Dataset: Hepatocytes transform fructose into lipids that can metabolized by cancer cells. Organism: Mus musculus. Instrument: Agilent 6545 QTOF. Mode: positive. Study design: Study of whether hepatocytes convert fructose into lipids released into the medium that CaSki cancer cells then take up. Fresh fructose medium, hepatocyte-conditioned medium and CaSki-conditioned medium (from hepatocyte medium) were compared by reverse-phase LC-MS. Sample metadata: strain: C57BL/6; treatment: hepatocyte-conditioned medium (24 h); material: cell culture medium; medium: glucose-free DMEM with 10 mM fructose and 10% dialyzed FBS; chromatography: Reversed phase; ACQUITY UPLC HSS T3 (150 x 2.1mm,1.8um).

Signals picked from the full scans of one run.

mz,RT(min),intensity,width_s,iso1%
634.5,4.61,1.5e3,10,42
556.4,4.67,1.0e3,16,39
946.8,4.69,9.8e2,298,-
590.4,4.72,1.6e3,10,35
283.3,4.74,8.5e2,2,-
283.3,4.77,8.4e2,5,-
512.4,4.83,1.4e3,15,30
546.4,4.84,1.7e3,8,-
283.3,4.86,9.3e2,6,-
748.8,4.87,1.3e3,34,-
496.3,4.88,8.3e3,8,26
502.4,4.89,1.1e3,9,34
282.3,4.91,5.2e3,20,-
468.4,4.92,1.3e3,16,-
770.8,4.96,1.1e3,407,-
748.8,5.00,1.1e3,18,-
424.4,5.02,9.9e2,15,-
458.3,5.02,6.9e2,8,-
282.3,5.06,5.4e3,12,-
594.8,5.09,1.4e3,466,-
380.3,5.10,6.0e2,15,-
312.3,5.13,9.6e2,8,-
792.8,5.20,7.8e2,47,-
281.2,5.22,1.6e3,11,-
321.2,5.23,1.5e3,8,26
658.5,5.27,7.5e2,24,-
283.3,5.28,1.3e3,32,-
748.8,5.29,1.2e3,10,-
522.4,5.30,7.6e2,9,-
293.3,5.36,7.4e2,8,-
614.5,5.39,8.1e2,27,-
282.3,5.45,5.7e3,21,-
283.3,5.48,1.3e3,10,-
748.8,5.50,9.9e2,12,-
328.4,5.50,7.5e2,14,-
570.5,5.52,9.8e2,25,-
321.2,5.56,1.2e3,7,-
468.4,5.60,6.4e2,9,-
556.4,5.66,6.3e2,7,-
526.4,5.67,1.2e3,25,-
